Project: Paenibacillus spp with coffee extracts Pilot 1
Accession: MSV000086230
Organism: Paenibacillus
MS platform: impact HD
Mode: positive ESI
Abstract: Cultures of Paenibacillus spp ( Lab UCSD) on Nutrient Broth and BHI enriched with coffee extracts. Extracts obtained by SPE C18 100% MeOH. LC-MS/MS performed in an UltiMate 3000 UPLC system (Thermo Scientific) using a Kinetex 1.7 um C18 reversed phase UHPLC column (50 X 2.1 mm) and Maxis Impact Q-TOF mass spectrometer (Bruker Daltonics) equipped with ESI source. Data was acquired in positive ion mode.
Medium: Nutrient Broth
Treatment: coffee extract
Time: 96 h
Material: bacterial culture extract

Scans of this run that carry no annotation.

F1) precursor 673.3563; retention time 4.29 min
86.058=3
110.036=4
120.046=5
136.045=5
143.053=3
154.059=7
156.048=3
183.126=3
188.083=3
195.064=6
195.115=2
231.082=3
235.100=3
269.107=3
270.094=3
295.149=3
296.153=3
317.173=3
325.108=2
329.136=3
333.156=5
362.168=2
365.122=3
371.157=17
378.125=2
399.154=2
429.227=2
433.234=3
442.231=2
454.187=3
670.328=9
670.395=4
671.269=2
671.324=3
671.371=5
673.357=100

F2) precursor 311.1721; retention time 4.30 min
83.047=4
84.040=7
93.006=4
98.941=5
105.034=6
107.013=4
107.050=5
108.994=10
110.035=6
111.009=11
119.051=6
124.079=3
125.025=4
129.072=5
135.012=5
135.087=4
153.026=29
154.031=3
155.056=4
161.027=4
163.010=6
163.083=4
166.094=4
166.131=6
175.054=4
180.149=5
181.023=4
181.096=9
191.082=19
193.064=3
195.087=4
209.095=100
210.100=12
221.104=3
237.092=8
264.124=4

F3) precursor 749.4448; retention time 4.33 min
86.056=1
335.207=1
338.192=1
437.264=1
461.304=1
477.265=1
479.246=1
505.259=1
523.271=6
524.273=1
538.319=1
590.351=3
591.354=1
592.332=3
593.335=1
618.349=2
619.351=1
636.358=23
637.364=8
638.366=2
705.420=3
706.426=1
721.384=1
731.435=1
749.445=100

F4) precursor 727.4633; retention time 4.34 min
72.039=15
74.018=3
86.056=4
132.071=2
157.105=11
171.086=5
173.102=2
184.106=2
185.103=9
201.100=3
245.168=8
267.152=3
272.146=2
284.183=2
285.166=3
286.167=2
295.151=37
296.154=5
313.163=55
314.166=14
315.169=2
316.208=3
366.229=8
384.240=11
385.243=3
394.225=80
395.228=20
396.227=2
412.236=100
413.239=25
414.240=4
483.277=60
484.279=22
485.281=4
596.366=3
597.369=2

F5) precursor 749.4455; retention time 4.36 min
70.021=1
86.056=1
120.047=1
129.070=1
195.064=1
211.122=1
313.162=1
324.179=1
335.209=1
352.212=1
398.238=1
437.266=2
477.261=1
479.243=1
504.280=1
505.262=1
506.255=1
523.272=6
524.277=2
538.318=1
590.353=4
591.350=1
592.331=2
618.346=2
619.367=1
635.382=1
636.357=24
637.361=8
638.365=2
640.334=1
705.424=3
706.427=1
707.423=1
731.432=1
746.433=1
749.445=100

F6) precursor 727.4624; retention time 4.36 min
72.038=12
74.019=5
86.057=3
136.045=3
157.106=9
171.086=3
173.104=4
184.107=4
185.103=11
195.064=4
201.095=3
225.140=4
245.167=8
267.156=3
285.166=6
295.151=30
296.155=5
313.162=60
314.164=9
366.229=7
384.241=9
385.243=5
394.225=75
395.228=20
396.235=3
398.233=16
399.235=4
412.236=100
413.239=23
414.244=4
416.208=3
483.276=67
484.279=20
485.279=4
487.248=3
596.365=4

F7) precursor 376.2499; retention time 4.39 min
108.008=1
124.053=1
125.038=5
126.022=4
191.095=2
208.123=7
209.106=27
210.109=5
218.108=12
219.092=4
220.096=1
260.135=1
274.175=2
275.160=17
276.162=4
292.187=37
293.174=18
294.175=4
302.172=44
303.177=9
304.180=1
343.214=1
358.237=3
359.239=1
376.250=100

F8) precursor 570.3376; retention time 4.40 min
86.057=2
120.047=1
195.064=16
196.068=3
209.104=2
292.186=3
293.172=5
302.174=8
303.175=1
376.250=100
377.253=31
378.257=3
379.214=1
394.261=10
395.263=3
398.233=5
457.237=1
478.283=1

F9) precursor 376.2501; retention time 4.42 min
84.041=1
110.035=1
124.054=1
125.038=5
126.022=4
129.070=1
134.039=1
191.093=2
208.122=7
209.107=27
210.092=2
210.109=4
218.107=11
219.092=3
260.134=1
266.119=1
274.175=2
275.160=17
276.164=3
292.187=39
293.172=23
294.176=5
295.180=1
302.172=43
303.176=8
304.179=1
343.214=1
344.221=1
358.238=4
359.242=1
376.250=100

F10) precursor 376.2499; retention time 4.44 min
86.060=1
110.037=4
120.048=2
125.037=5
126.024=6
129.071=3
134.040=1
135.023=2
167.010=1
185.077=1
191.093=1
192.076=1
195.065=1
208.123=8
209.106=31
210.107=5
216.929=2
218.108=14
219.091=4
220.093=2
233.173=1
250.958=1
252.953=1
260.133=1
274.173=2
275.159=19
276.163=4
292.187=43
293.174=20
294.172=5
302.172=45
303.177=10
304.180=1
343.216=2
358.239=4
376.249=100

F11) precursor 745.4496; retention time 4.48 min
129.069=2
155.053=1
159.062=1
195.060=3
211.124=1
291.083=1
295.144=1
297.181=1
338.255=1
353.177=1
371.200=1
377.168=1
384.144=1
411.156=1
412.228=1
421.229=1
449.172=1
455.740=1
534.329=3
545.362=3
636.357=4
637.366=1
647.407=1
688.432=4
689.434=1
701.445=1
705.411=1
707.335=1
742.347=1
743.332=2
745.449=100

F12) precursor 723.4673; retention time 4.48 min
70.022=6
72.037=5
86.057=62
120.047=6
129.070=4
173.066=63
184.048=4
195.067=9
245.167=4
249.142=6
272.154=4
286.161=5
297.204=20
298.208=4
313.160=10
325.199=100
326.203=24
327.210=6
338.256=5
389.222=5
394.231=7
410.290=5
411.298=5
412.236=13
413.239=4
437.199=10
438.194=4
438.290=83
439.292=27
440.288=5
459.226=5
483.273=21
484.270=4
494.220=4
552.376=6
721.363=6

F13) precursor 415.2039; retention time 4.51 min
91.015=7
103.018=2
104.026=1
105.033=1
107.050=8
110.037=1
117.034=3
119.052=100
120.055=12
129.022=1
129.071=1
133.034=2
135.049=16
136.053=3
155.055=1
223.081=3
241.091=6
259.104=8
353.188=6
354.194=1
359.209=1
371.200=12
372.207=3
389.209=2

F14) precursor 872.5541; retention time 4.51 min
86.057=18
137.039=2
155.053=10
156.057=2
206.095=2
214.122=13
227.154=4
268.148=2
299.223=2
320.147=51
321.151=9
326.201=2
327.216=100
328.219=24
335.204=2
337.221=5
353.180=2
371.204=4
412.311=6
433.233=5
437.186=25
438.188=7
438.296=3
440.304=79
441.312=13
442.310=4
453.165=3
454.167=3
455.168=5
456.176=2
457.167=3
458.228=2
553.392=16
554.401=3
555.314=2
869.508=3

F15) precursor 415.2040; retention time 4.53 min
70.021=1
86.057=2
91.016=5
98.938=1
105.035=1
107.050=14
108.052=2
111.008=2
117.036=4
119.052=100
120.055=13
133.034=4
135.049=11
176.040=1
195.064=2
197.075=3
203.084=1
205.053=1
216.927=1
223.077=5
234.941=1
241.094=8
254.081=1
259.104=17
260.107=3
274.142=1
279.155=2
335.177=2
353.188=11
354.192=4
359.205=2
371.198=14
372.205=5
389.212=3

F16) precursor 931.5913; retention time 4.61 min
86.057=3
136.044=1
155.052=2
197.109=1
223.089=1
274.137=1
295.186=1
297.207=1
302.139=2
325.200=7
326.203=3
337.224=1
377.173=11
378.175=5
379.174=1
438.289=7
439.293=3
440.306=1
462.134=1
490.260=1
517.299=1
551.375=1
552.377=1
577.369=1
604.347=1
772.509=1
800.494=1
818.504=6
819.504=2
887.561=1
888.564=1
913.587=1
927.565=1
928.555=1
929.578=1
931.590=100

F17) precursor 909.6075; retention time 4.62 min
154.094=17
173.105=3
182.092=74
183.093=10
201.099=6
267.189=8
268.192=4
272.143=11
282.164=5
295.187=100
296.190=12
300.183=4
366.265=13
371.216=8
377.169=4
385.236=3
394.262=74
395.265=14
424.310=5
477.303=97
478.302=17
479.309=4
495.313=51
496.315=13
497.322=4
548.384=3
576.374=95
577.376=28
578.382=7
594.384=26
595.390=13
665.423=60
666.425=22
667.430=6
778.508=6
779.508=4

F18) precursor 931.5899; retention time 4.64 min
86.057=2
155.053=3
185.105=1
223.086=1
274.133=1
280.111=1
297.202=2
302.136=2
303.145=1
325.201=8
326.206=2
377.173=9
378.176=4
379.191=1
394.263=1
410.299=1
438.286=6
439.289=4
440.293=1
477.300=1
490.268=1
517.304=1
551.380=2
552.390=1
576.367=1
772.502=1
800.509=1
818.508=6
819.511=1
820.515=1
887.569=1
913.583=1
927.566=1
928.551=2
929.533=1
931.591=100

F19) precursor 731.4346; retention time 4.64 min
70.022=1
86.057=1
129.070=2
136.043=1
195.064=1
264.935=1
317.149=1
324.181=1
348.179=1
407.223=2
437.265=2
438.266=1
439.222=1
439.271=1
459.250=3
487.248=1
488.272=1
505.258=10
506.258=1
520.301=3
521.312=2
572.338=5
573.343=3
600.331=2
618.348=25
619.347=9
620.346=1
728.410=1
731.432=100

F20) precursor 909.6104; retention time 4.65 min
154.094=19
182.093=69
183.096=9
185.103=3
201.103=9
245.165=6
267.189=9
272.143=12
282.165=5
295.188=100
296.189=15
366.263=10
367.268=3
371.218=7
385.235=7
394.260=72
395.265=17
451.276=5
477.303=86
478.308=29
479.314=6
491.284=4
495.314=49
496.321=11
497.313=3
576.373=99
577.376=31
578.381=9
594.385=32
595.384=9
647.409=4
665.424=56
666.425=22
667.429=3
778.510=10
907.481=3

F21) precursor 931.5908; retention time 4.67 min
86.057=4
120.047=2
127.055=1
155.052=4
211.119=1
223.087=4
268.145=1
274.135=1
280.121=1
297.202=2
302.135=4
325.200=18
326.204=4
377.174=20
378.176=10
379.178=3
438.291=13
439.293=7
440.299=1
490.259=2
491.266=1
551.378=2
552.383=2
659.422=1
772.496=1
800.486=1
818.502=6
819.506=2
820.517=1
887.566=2
913.608=1
914.572=1
927.557=3
928.558=3
929.555=2
931.589=100

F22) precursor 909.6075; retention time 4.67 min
154.094=19
173.104=5
182.092=65
183.093=7
201.103=8
245.169=5
267.188=8
272.148=8
281.173=5
282.165=4
295.186=95
296.191=23
297.190=6
309.167=6
366.265=14
371.216=5
385.236=3
394.261=67
395.265=14
451.286=7
477.303=97
478.303=27
479.311=6
495.314=53
496.315=14
562.361=5
576.374=100
577.374=29
578.379=10
594.384=29
595.387=6
665.424=56
666.424=19
667.420=5
778.508=7
779.510=5

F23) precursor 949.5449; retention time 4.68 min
223.083=2
293.170=2
320.148=2
399.149=2
403.262=4
404.245=2
406.263=3
407.273=2
517.354=2
520.349=2
903.524=5
904.589=2
909.544=5
946.502=2
947.562=3
949.542=100

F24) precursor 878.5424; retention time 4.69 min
292.091=2
311.220=1
352.125=1
727.086=1
731.467=10
732.475=4
733.467=1
876.445=1
876.518=4
878.542=100

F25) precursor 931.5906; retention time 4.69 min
86.059=3
120.047=4
155.054=6
156.056=4
195.062=3
205.077=3
211.118=2
223.088=4
295.190=2
302.134=2
325.199=19
326.203=4
327.204=2
377.171=19
378.174=17
438.287=12
439.294=12
440.294=3
490.260=3
520.319=3
551.369=4
552.371=2
665.415=2
772.511=2
814.441=2
815.480=2
818.501=8
819.523=3
887.564=2
927.557=13
928.562=15
929.565=6
931.591=100

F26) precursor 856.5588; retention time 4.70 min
69.027=3
70.024=2
86.058=12
127.055=2
155.053=6
156.055=3
170.133=3
198.126=10
199.157=4
224.089=2
227.154=8
228.963=2
302.137=4
309.203=6
311.219=100
312.221=17
320.148=26
321.153=8
396.307=4
422.295=5
424.310=62
425.316=12
433.242=4
537.396=7

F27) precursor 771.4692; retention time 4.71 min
70.022=9
71.026=2
86.057=19
120.048=2
121.049=1
127.055=5
155.053=24
156.056=2
166.060=2
173.067=3
211.124=2
223.086=7
249.102=1
268.145=2
274.141=1
302.137=2
306.930=2
311.213=1
320.148=100
321.151=24
322.151=2
339.213=16
433.228=2
434.244=2
452.305=3
453.316=2
454.242=2
518.230=1
769.496=1

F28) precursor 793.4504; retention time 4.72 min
195.064=2
247.162=2
320.151=2
337.263=8
342.129=1
446.291=1
568.309=4
646.378=32
647.383=9
648.380=1
791.438=1
791.490=1
793.452=100

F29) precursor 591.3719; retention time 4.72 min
130.034=4
161.071=3
195.063=9
206.092=3
252.102=6
342.902=4
346.198=4
365.196=34
366.191=4
380.237=2
424.905=3
432.275=9
433.281=4
460.281=3
477.303=4
478.285=84
479.286=30
480.302=3
521.269=3
591.370=100

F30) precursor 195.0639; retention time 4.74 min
69.002=2
70.023=1
83.021=7
98.023=1
109.004=5
110.036=24
111.020=2
111.038=1
123.010=16
132.927=1
138.035=100
139.038=5
154.045=2
195.064=24

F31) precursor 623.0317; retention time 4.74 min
125.959=4
269.919=5
287.932=5
289.929=8
290.913=5
291.924=4
309.937=4
311.933=5
329.946=4
331.942=11
333.939=4
351.948=9
353.945=5
373.958=4
393.962=24
395.957=4
413.969=15
415.965=13
455.983=19
457.977=5
475.988=22
477.984=39
540.003=100
541.007=10
558.014=35
623.031=76

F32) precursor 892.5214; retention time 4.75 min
182.092=1
320.147=1
321.152=1
438.287=1
455.223=1
477.303=1
545.361=1
699.446=1
745.451=11
746.453=5
747.466=1
892.521=100

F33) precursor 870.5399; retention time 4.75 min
70.022=3
86.057=24
87.060=1
127.054=2
155.053=14
156.056=2
166.059=1
173.065=1
223.088=4
227.155=1
297.203=13
298.207=2
319.163=2
320.147=93
321.149=16
322.152=2
325.199=100
326.202=16
327.205=4
410.294=4
411.297=1
433.237=10
434.243=2
438.290=85
439.293=25
440.295=4
551.377=13
552.381=5
553.383=2

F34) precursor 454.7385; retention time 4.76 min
86.055=2
120.047=43
121.052=5
129.070=2
194.096=3
222.945=4
256.131=2
282.145=3
285.148=2
290.162=2
298.128=2
299.164=2
304.162=2
310.100=2
312.673=2
329.687=8
330.185=3
332.178=11
332.683=2
338.690=5
349.174=2
350.198=3
352.687=50
353.190=24
353.693=6
358.194=10
358.695=6
361.693=2
372.190=3
380.713=2
381.200=100
381.702=47
382.202=7
383.199=4
432.239=3
454.737=29

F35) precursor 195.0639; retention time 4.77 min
69.002=2
70.022=1
83.020=8
98.023=1
109.004=5
110.036=29
111.021=2
123.010=16
124.078=1
138.035=100
139.037=4
154.044=2
195.064=27

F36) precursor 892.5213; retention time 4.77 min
320.148=1
325.198=1
326.199=1
352.249=1
438.288=1
439.294=1
455.220=1
465.334=1
545.361=1
681.396=1
745.449=12
746.456=5
747.457=1
892.521=100

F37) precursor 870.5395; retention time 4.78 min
70.023=4
86.057=27
87.060=1
127.055=1
155.053=13
156.058=1
166.058=2
199.159=2
211.129=1
223.086=4
227.148=1
274.138=1
297.203=12
298.204=1
302.136=1
319.165=1
320.148=95
321.151=19
322.153=3
325.200=100
326.203=17
327.204=3
410.293=4
411.297=2
433.239=9
434.243=3
438.290=88
439.292=23
440.295=3
551.378=15
552.378=4

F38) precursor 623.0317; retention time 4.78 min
125.959=4
245.919=4
269.921=3
287.935=4
289.928=8
290.911=5
291.923=4
309.938=4
311.936=4
329.947=4
331.941=12
333.938=4
349.953=4
351.948=9
352.935=3
353.944=5
373.954=5
393.962=27
395.958=5
413.970=16
415.965=13
455.982=22
457.980=6
475.988=25
477.985=37
478.982=4
540.004=100
541.005=9
558.016=34
623.031=81

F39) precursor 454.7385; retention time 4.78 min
86.057=5
120.048=33
121.050=5
183.126=3
195.063=7
211.131=3
224.917=3
282.140=4
290.165=6
326.163=3
329.682=10
330.182=4
332.178=14
332.684=3
349.168=5
352.687=43
353.187=29
358.196=13
358.699=6
359.200=6
362.197=3
381.200=100
381.702=50
382.201=15
392.946=3
393.210=3
405.157=8
406.152=4
411.236=4
423.163=6
453.161=3
454.736=33

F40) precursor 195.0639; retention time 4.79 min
69.002=3
70.022=1
82.013=1
83.020=8
97.003=1
98.023=2
109.005=5
110.036=29
111.020=1
111.037=1
123.009=18
124.014=1
124.079=1
138.035=100
139.038=3
154.045=2
195.064=27
